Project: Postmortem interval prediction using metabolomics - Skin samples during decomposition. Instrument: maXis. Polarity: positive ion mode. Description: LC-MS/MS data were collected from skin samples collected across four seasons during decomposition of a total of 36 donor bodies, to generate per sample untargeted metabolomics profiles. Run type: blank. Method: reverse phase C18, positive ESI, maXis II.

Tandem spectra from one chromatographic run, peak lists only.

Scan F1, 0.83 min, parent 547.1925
m/z: 337.102 233.078 338.102 338.064 339.114 336.994
Relative intensity: 100 19 18 5 3 3

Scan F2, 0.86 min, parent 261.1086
m/z: 261.106 113.058 201.069 131.979
Relative intensity: 100 8 6 6

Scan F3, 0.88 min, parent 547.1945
m/z: 337.102 338.107 233.077 338.047 337.019 233.036
Relative intensity: 100 21 15 6 6 3

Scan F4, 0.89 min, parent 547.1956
m/z: 337.104 338.102 233.079 339.109 234.083
Relative intensity: 100 20 16 5 3

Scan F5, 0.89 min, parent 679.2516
m/z: 365.134 337.105 366.135 338.112 367.130
Relative intensity: 100 59 30 8 5

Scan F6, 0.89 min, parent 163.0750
m/z: 163.073 105.034 139.991 104.997
Relative intensity: 100 27 7 5

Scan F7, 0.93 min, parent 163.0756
m/z: 163.072 105.035 127.074 146.022
Relative intensity: 100 26 9 7

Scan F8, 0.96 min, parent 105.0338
m/z: 105.035 104.984 104.955 105.244
Relative intensity: 100 16 9 4

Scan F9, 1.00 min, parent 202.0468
m/z: 202.044 183.103 159.149 119.084 74.979 95.083 183.141 185.119 141.094
Relative intensity: 100 28 25 21 19 16 14 14 13

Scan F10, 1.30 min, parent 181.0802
m/z: 178.068 159.977 147.077 111.119 160.974
Relative intensity: 100 94 78 63 54

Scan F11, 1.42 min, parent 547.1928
m/z: 337.104 233.076 338.107
Relative intensity: 100 24 23

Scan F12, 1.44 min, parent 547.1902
m/z: 337.104 338.109 233.078 339.116
Relative intensity: 100 18 16 9

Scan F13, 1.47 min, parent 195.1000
m/z: 195.101 160.991
Relative intensity: 100 16

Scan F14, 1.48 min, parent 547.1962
m/z: 337.104 338.109 233.077 337.034 339.110
Relative intensity: 100 14 11 5 3

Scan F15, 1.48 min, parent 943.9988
m/z: 944.010 424.476 229.941 621.916 565.934 342.906 545.986 819.205 883.876 663.341 635.313 773.998 940.551 789.974 705.128 921.854 554.812 791.031
Relative intensity: 100 20 14 9 8 8 8 8 6 6 5 5 5 5 5 4 3 2

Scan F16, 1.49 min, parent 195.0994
m/z: 195.101 177.159
Relative intensity: 100 12

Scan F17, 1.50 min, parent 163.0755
m/z: 163.076 105.033
Relative intensity: 100 36

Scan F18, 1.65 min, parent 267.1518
m/z: 101.012 215.014 257.079 185.137 157.066 227.199 183.029 151.149 191.138
Relative intensity: 100 77 52 48 37 36 34 33 18

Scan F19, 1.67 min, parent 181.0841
m/z: 181.080 177.987 105.036 159.973 163.023 141.936
Relative intensity: 100 16 15 15 14 12

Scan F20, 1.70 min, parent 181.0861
m/z: 181.083 159.974 131.975 105.039 154.080 141.949 165.069 112.994
Relative intensity: 100 45 35 34 23 22 20 18

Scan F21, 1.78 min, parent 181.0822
m/z: 157.929 163.073 159.966 141.955 141.931 157.971
Relative intensity: 100 90 86 81 75 43

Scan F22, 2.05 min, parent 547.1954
m/z: 337.102 338.106 233.079 234.086 233.044
Relative intensity: 100 25 13 5 4

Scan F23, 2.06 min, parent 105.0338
m/z: 105.034 95.045
Relative intensity: 100 12

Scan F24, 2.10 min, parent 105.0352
m/z: 105.035 105.004 105.071 105.058 104.931
Relative intensity: 100 16 14 12 10

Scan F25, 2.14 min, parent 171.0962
m/z: 162.001 97.094 107.087 153.088 150.021 128.989
Relative intensity: 100 88 80 74 48 32

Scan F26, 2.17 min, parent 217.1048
m/z: 179.002 105.033 105.019 197.015 190.949
Relative intensity: 100 86 45 40 23

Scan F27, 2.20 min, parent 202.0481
m/z: 202.047 103.067 95.090 115.023 139.122 183.100 142.028
Relative intensity: 100 27 18 17 16 12 11

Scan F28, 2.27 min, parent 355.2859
m/z: 355.286 283.089 332.178 333.018 343.029 350.195 334.198
Relative intensity: 100 13 11 9 9 9 8

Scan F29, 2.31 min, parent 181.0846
m/z: 181.083 105.035 141.958 98.059 159.970 130.962 101.096
Relative intensity: 100 29 22 15 10 8 6

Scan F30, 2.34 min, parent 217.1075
m/z: 217.107 105.032 215.022 197.014 162.005 214.978 201.972 162.103 106.025 160.990 178.997 157.094
Relative intensity: 100 79 67 34 24 23 18 17 17 15 14 14

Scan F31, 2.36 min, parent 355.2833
m/z: 355.283 163.060 303.121 197.128 285.175 288.894 329.073 313.194 224.062 253.018 303.188 339.147 316.128 334.180 309.382 315.946
Relative intensity: 100 14 14 13 13 12 10 9 9 9 9 9 8 6 6 5

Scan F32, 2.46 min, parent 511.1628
m/z: 233.070 301.080 234.073 337.108 302.092 301.049 251.047 198.107 338.082 245.042 303.064 197.016 234.011 264.053 341.204 492.135 215.017 198.992 509.031 337.030 471.140 509.256
Relative intensity: 100 58 18 18 15 12 10 9 9 9 9 8 8 8 8 8 7 7 7 7 7 7

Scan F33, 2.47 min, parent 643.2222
m/z: 365.139 315.128 366.139 337.093 149.062 628.526 407.142 261.082 399.069 407.056 365.069 338.091 367.157 302.080 283.020 305.226 397.034 359.153 332.155 429.077 491.065 437.051
Relative intensity: 100 21 18 17 14 9 7 7 7 7 6 5 5 5 5 5 5 5 4 4 4 4

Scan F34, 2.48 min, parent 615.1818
m/z: 337.105 338.105 301.072 339.115 304.357 466.113 372.095 233.072 311.215 411.112 433.046 293.177 513.154 267.030 351.169 401.097 422.188 233.037 376.030 381.033 526.198 335.172
Relative intensity: 100 45 23 15 14 12 12 11 10 9 9 9 9 9 9 9 9 8 8 8 8 8

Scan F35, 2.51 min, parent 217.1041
m/z: 217.100 105.034 197.005 160.986 215.014 178.975 178.998 141.048 161.996 137.016 211.215 176.983
Relative intensity: 100 60 25 24 24 23 20 15 14 12 10 3

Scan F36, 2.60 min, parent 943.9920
m/z: 943.991 902.048 493.006 816.145 321.922 663.347 677.911 565.959 368.954 313.943 337.096 339.006 577.267 586.854 525.954 636.328 734.090 480.961 714.038 545.964 901.934 685.981
Relative intensity: 100 10 9 8 8 8 7 7 7 6 6 6 6 6 6 6 6 6 6 5 5 5

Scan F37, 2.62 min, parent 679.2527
m/z: 365.135 337.104 366.142 338.105 365.039
Relative intensity: 100 43 18 9 3

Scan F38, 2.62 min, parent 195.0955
m/z: 195.098 179.102
Relative intensity: 100 14

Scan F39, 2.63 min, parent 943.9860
m/z: 943.983 241.971 635.319 366.135 433.048 326.932 337.098 658.963 702.548 250.146 321.840 940.919 678.842 438.883 789.958 609.241 657.137 547.248 901.912 920.972
Relative intensity: 100 10 8 7 7 6 6 6 5 5 5 5 5 5 5 4 4 3 3 3

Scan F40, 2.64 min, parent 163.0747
m/z: 163.074 105.035
Relative intensity: 100 31

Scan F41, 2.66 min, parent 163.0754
m/z: 163.072 105.033 106.038 140.038
Relative intensity: 100 55 13 7

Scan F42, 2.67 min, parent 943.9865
m/z: 943.995 340.858 453.949 365.155 940.527 374.158 902.039 339.114 339.920 782.863 446.044 600.123 675.953 337.102 474.895 620.161 511.267 663.361 565.987 545.778 901.896 664.886
Relative intensity: 100 9 9 7 7 7 6 6 6 6 5 5 5 5 5 5 5 5 5 4 4 4

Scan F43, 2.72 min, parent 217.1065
m/z: 217.106 105.033 197.010 85.094 195.056 215.021 178.989
Relative intensity: 100 75 57 24 22 19 19

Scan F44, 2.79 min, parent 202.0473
m/z: 202.049 109.102 178.963 185.118 183.101
Relative intensity: 100 14 10 9 8

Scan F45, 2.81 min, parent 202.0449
m/z: 202.048 143.975 178.971 105.033 146.962 177.032 123.114 186.994 84.958 103.077 100.027 199.064
Relative intensity: 100 13 11 11 10 9 9 9 6 6 2 2

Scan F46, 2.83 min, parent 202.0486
m/z: 202.051 97.099 105.018 155.146 165.115
Relative intensity: 100 9 6 6 5

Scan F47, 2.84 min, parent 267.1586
m/z: 197.008 251.182 196.989 141.119 249.178 265.135 229.077 245.051 245.008 119.849 181.119
Relative intensity: 100 70 68 57 40 40 38 35 22 19 17

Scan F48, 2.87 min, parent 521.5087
m/z: 337.105 259.910 337.156 368.447 294.956 480.489 236.942 237.146 370.339 283.025 229.899 246.866 311.188 477.997 259.033 311.142 510.020 303.173 234.958 331.047 343.161 483.232
Relative intensity: 100 29 27 24 22 21 21 21 21 20 19 19 19 18 17 16 16 15 14 13 13 13

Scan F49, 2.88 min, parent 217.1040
m/z: 197.012 217.104 105.033 215.031 160.991 181.081 183.099 93.000 160.971 161.998 178.996
Relative intensity: 100 80 35 30 25 19 17 15 15 13 13

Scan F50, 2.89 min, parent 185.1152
m/z: 185.111 163.110 167.112 121.102 162.002 167.067 105.039 123.084 127.096 162.934 145.108 181.097
Relative intensity: 100 23 11 10 9 8 8 8 8 8 7 6

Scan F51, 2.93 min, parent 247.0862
m/z: 219.091 157.054 175.064 237.103 201.075 145.091 225.103 194.963 182.108 219.048 124.086 193.115 193.078 211.086 174.992
Relative intensity: 100 57 47 37 35 32 28 25 25 25 24 19 16 16 11

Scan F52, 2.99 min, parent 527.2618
m/z: 365.135 365.074 366.132 185.114 249.085
Relative intensity: 100 14 12 8 3

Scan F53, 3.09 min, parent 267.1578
m/z: 267.156 214.965 229.067 265.251 84.089 215.033 265.100 158.947 123.121 249.149 183.105 250.136
Relative intensity: 100 23 20 20 17 17 16 14 14 13 13 11

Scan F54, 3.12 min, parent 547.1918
m/z: 337.105 338.106 233.078
Relative intensity: 100 13 11

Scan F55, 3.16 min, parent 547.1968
m/z: 337.106 338.101 233.083
Relative intensity: 100 18 16

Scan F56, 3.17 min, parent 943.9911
m/z: 943.979 337.108 627.274 569.227 343.191 901.997 378.951 407.021 379.866 658.123 453.928 467.088 628.831 597.028 353.032 439.319 759.096 433.081 615.264 628.689 657.887 902.928
Relative intensity: 100 14 9 8 8 8 7 7 7 6 5 5 5 5 5 5 5 5 5 5 5 4

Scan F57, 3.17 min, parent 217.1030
m/z: 217.104 105.034 215.023 195.043 111.086 105.009 116.993 201.993
Relative intensity: 100 95 45 22 20 16 16 12

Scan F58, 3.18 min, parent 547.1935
m/z: 337.104 338.110 233.078 339.119 338.044
Relative intensity: 100 23 20 3 3

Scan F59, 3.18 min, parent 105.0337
m/z: 105.034 95.047
Relative intensity: 100 8

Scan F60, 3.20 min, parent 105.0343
m/z: 105.035 95.049 91.085
Relative intensity: 100 17 3

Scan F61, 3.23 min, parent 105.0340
m/z: 105.035 105.069
Relative intensity: 100 7

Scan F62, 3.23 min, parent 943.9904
m/z: 943.990 664.368 528.826 339.227 365.115 313.158 675.899 887.320 630.999 500.009 855.948 663.326 501.038 678.855 614.060 634.321 665.079 736.927 805.031 420.893 696.870 850.233
Relative intensity: 100 17 11 10 10 10 10 9 9 8 8 6 6 6 5 5 5 5 5 5 5 4

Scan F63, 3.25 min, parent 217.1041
m/z: 105.036 201.149 106.036 157.073 197.006 214.989 215.014 106.074 183.087
Relative intensity: 100 63 47 46 39 37 28 24 23
